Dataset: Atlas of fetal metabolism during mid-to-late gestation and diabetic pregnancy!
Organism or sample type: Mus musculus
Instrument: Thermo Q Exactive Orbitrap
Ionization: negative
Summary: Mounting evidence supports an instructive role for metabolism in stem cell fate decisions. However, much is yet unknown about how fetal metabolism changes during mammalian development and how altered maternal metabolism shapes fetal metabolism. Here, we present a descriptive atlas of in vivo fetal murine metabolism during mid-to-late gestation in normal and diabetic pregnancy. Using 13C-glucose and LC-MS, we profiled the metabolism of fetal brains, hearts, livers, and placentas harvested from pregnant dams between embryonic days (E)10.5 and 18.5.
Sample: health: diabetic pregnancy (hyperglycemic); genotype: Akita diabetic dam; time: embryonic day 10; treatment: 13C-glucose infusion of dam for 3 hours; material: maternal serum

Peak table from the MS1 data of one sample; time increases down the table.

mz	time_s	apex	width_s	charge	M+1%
321.1455	123	3.2e5	8	-	-
213.1117	123	2.8e5	26	-	-
216.1227	123	2.4e5	14	-	-
239.9959	126	3.4e5	17	-	-
144.0437	126	1.2e5	17	-	-
215.0004	126	9.5e4	12	-	-
203.0004	129	4.8e5	17	-	-
137.0227	129	4.8e5	21	-	-
171.0105	129	2.0e5	21	-	-
245.0377	129	9.3e4	15	-	-
116.9268	129	6.7e4	126	-	-
215.1386	129	5.1e4	18	-	-
132.0438	129	4.7e4	15	-	-
165.0540	132	3.0e5	36	-	-
242.0059	132	1.7e5	18	-	-
156.0649	132	1.7e5	48	-	-
249.0868	132	1.2e5	30	-	-
93.0328	132	9.7e4	21	-	-
182.9710	132	9.3e4	30	-	-
218.9954	132	6.1e4	21	-	-
133.0505	132	5.5e4	36	-	-
665.2982	135	4.1e5	21	1	36
103.0748	135	1.9e5	24	-	-
206.0207	135	1.2e5	21	-	-
353.0084	135	7.9e4	15	-	-
173.9891	135	5.1e4	15	-	-
78.9571	135	4.2e4	21	-	-
231.0860	135	3.9e4	24	-	-
134.0594	135	3.8e4	36	-	-
185.0258	135	3.7e4	98	-	-
243.0220	138	1.6e5	24	-	-
182.9877	138	1.2e5	56	-	-
171.1122	138	8.4e4	27	-	-
182.9539	138	8.3e4	30	-	-
132.0730	138	7.5e4	36	-	-
672.3999	138	6.5e4	33	1	59
337.2004	138	6.1e4	42	-	-
418.1203	138	4.2e4	50	-	-
182.9354	140	1.3e5	72	-	-
200.0371	140	5.8e4	37	-	-
139.0053	140	5.2e4	36	-	-
184.9321	140	4.2e4	58	-	-
186.0842	140	3.5e4	43	-	-
188.0334	140	3.2e4	37	-	-
419.1234	140	3.0e4	47	-	-
206.1381	144	1.9e5	39	-	-
173.9850	144	1.4e5	21	-	-
182.8960	144	1.1e5	40	-	-
417.1172	144	9.0e4	56	-	-
280.1360	144	8.3e4	24	-	-
208.0058	144	6.1e4	33	-	-
178.9461	144	5.1e4	12	-	-
227.1085	144	4.2e4	19	-	-
397.1989	144	2.9e4	50	-	-
247.0268	147	1.0e5	22	-	-
89.0591	147	3.2e4	16	-	-
167.0520	147	2.4e4	99	-	-
245.0918	150	2.4e5	43	1	16
118.0574	150	9.8e4	50	-	-
727.3696	150	9.7e4	28	1	52
277.0584	150	7.4e4	31	-	-
337.0372	150	5.4e4	28	-	-
127.0496	150	3.4e4	38	-	-
217.0703	150	3.1e4	50	-	-
411.1867	150	2.9e4	25	-	-
121.0278	153	4.8e5	43	-	-
133.0853	153	4.3e5	28	1	8
241.0816	153	4.1e5	34	1	14
99.0435	153	3.6e5	40	-	-
109.0274	153	8.1e4	18	-	-
116.9578	153	6.5e4	272	-	-
189.9840	153	5.8e4	15	-	-
420.1394	153	5.4e4	28	-	-
182.9293	153	4.7e4	22	-	-
105.0540	153	3.0e4	254	-	-
183.0646	153	2.4e4	25	-	-
117.0677	153	1.9e4	28	-	-
121.0390	156	2.0e5	28	-	-
98.9541	156	1.4e5	15	-	-
304.0771	156	1.0e5	31	-	-
138.0179	156	9.7e4	136	-	-
182.9541	156	9.6e4	56	-	-
182.9479	156	3.8e4	28	-	-
184.9509	156	3.3e4	85	-	-
217.0161	159	1.1e5	25	-	-
184.9663	159	6.0e4	34	-	-
285.0717	159	2.7e4	25	-	-
219.0860	159	2.6e4	67	-	-
428.2016	159	2.4e4	25	-	-
319.1297	159	2.3e4	22	-	-
114.0543	159	2.3e4	90	-	-
117.0404	159	2.2e4	28	-	-
146.0264	162	8.5e4	38	-	-
351.1560	162	3.5e4	38	-	-
242.0114	162	3.0e4	25	-	-
175.0596	162	2.0e4	80	-	-
325.0637	162	1.9e4	19	-	-
178.0330	162	1.8e4	19	-	-
164.9534	162	1.7e4	83	-	-
176.0371	165	3.2e5	41	-	-
144.0649	165	2.4e5	44	-	-
242.9815	165	2.4e5	38	-	-
101.0227	165	2.3e5	38	-	-
263.0581	165	1.1e5	47	1	15
361.0442	165	1.1e5	53	-	-
208.0938	165	9.6e4	53	-	-
182.9708	165	8.7e4	51	-	-
131.0333	165	5.6e4	105	-	-
186.0755	165	5.1e4	50	-	-
173.0438	165	4.8e4	81	-	-
235.1171	165	3.5e4	38	-	-
174.0214	165	3.0e4	35	-	-
352.0144	165	2.5e4	12	-	-
165.0305	165	1.9e4	35	-	-
166.0596	165	1.7e4	13	-	-
142.0492	168	1.9e5	48	1	8
194.0112	168	6.9e4	35	-	-
144.0107	168	4.2e4	38	-	-
100.0209	168	3.4e4	44	-	-
199.0166	168	2.7e4	19	-	-
253.0850	168	2.5e4	238	-	-
114.0180	168	2.2e4	80	-	-
248.0866	168	2.2e4	28	-	-
266.0094	168	2.1e4	83	-	-
275.0485	168	1.9e4	32	-	-
416.9460	168	1.9e4	16	-	-
220.0636	168	1.8e4	38	-	-
295.1285	168	1.7e4	45	-	-
124.9897	171	2.5e5	25	-	-
191.0809	171	9.6e4	38	-	-
122.9658	171	8.8e4	149	-	-
231.0758	171	7.4e4	38	-	-
229.1179	171	4.5e4	51	-	-
93.0160	171	3.9e4	266	-	-
224.0314	171	3.6e4	26	-	-
137.0339	171	3.3e4	45	-	-
114.0669	171	2.5e4	54	-	-
312.0097	171	2.5e4	77	-	-
152.9846	171	1.9e4	16	-	-
87.0350	171	1.9e4	19	-	-
339.2158	171	1.8e4	29	-	-
87.0221	171	1.6e4	13	-	-
188.0007	175	3.5e5	26	-	-
183.0299	175	8.2e4	16	-	-
204.9797	175	7.0e4	25	-	-
211.0360	175	4.9e4	41	-	-
180.0321	175	4.7e4	41	-	-
113.0339	175	4.6e4	38	-	-
182.9289	175	4.4e4	58	-	-
138.0543	175	3.9e4	47	-	-
140.9764	175	3.1e4	115	-	-
194.0441	175	2.6e4	19	-	-
413.1369	175	2.6e4	26	-	-
326.1052	175	2.0e4	19	-	-
87.0526	175	1.9e4	22	-	-
85.0279	178	3.5e5	42	-	-
199.0596	178	1.4e5	19	-	-
188.0912	178	1.3e5	100	1	12
155.0696	178	1.1e5	19	-	-
186.0545	178	9.4e4	39	-	-
154.0618	178	6.4e4	16	-	-
177.0212	178	5.0e4	32	-	-
151.0054	178	4.0e4	48	-	-
290.0278	178	3.3e4	131	-	-
163.0495	178	3.2e4	32	-	-
138.9398	178	2.6e4	118	-	-
353.0643	178	2.5e4	19	-	-
427.1338	178	2.5e4	13	-	-
414.1862	178	2.2e4	13	-	-
166.0593	178	1.9e4	65	-	-
416.0750	178	1.6e4	13	-	-
119.0697	181	1.6e5	32	-	-
204.9117	181	3.2e4	60	-	-
430.1235	181	2.8e4	19	-	-
249.0061	181	2.3e4	35	-	-
169.0161	181	2.0e4	26	-	-
284.0877	181	1.9e4	29	-	-
206.9483	181	1.8e4	38	-	-
168.9979	181	1.8e4	19	-	-
161.0074	181	1.7e4	13	-	-
158.0443	181	1.6e4	55	-	-
353.1954	181	1.6e4	39	-	-
290.0617	184	9.5e4	32	1	32
151.0148	184	7.5e4	45	-	-
263.0434	184	4.6e4	26	-	-
438.1527	184	4.1e4	29	-	-
311.0483	184	3.9e4	29	-	-
713.3542	184	3.2e4	26	1	69
465.1967	184	2.6e4	25	-	-
152.0447	184	2.5e4	49	-	-
265.0400	184	2.3e4	19	-	-
110.9872	184	2.2e4	22	-	-
355.0960	184	2.2e4	68	-	-
409.0163	184	2.2e4	29	-	-
416.1089	184	1.8e4	16	-	-
111.0222	184	1.7e4	13	-	-
227.0659	187	3.9e5	32	1	24
133.9900	187	1.5e5	25	-	-
103.0492	187	9.7e4	13	-	-
182.9543	187	8.6e4	99	-	-
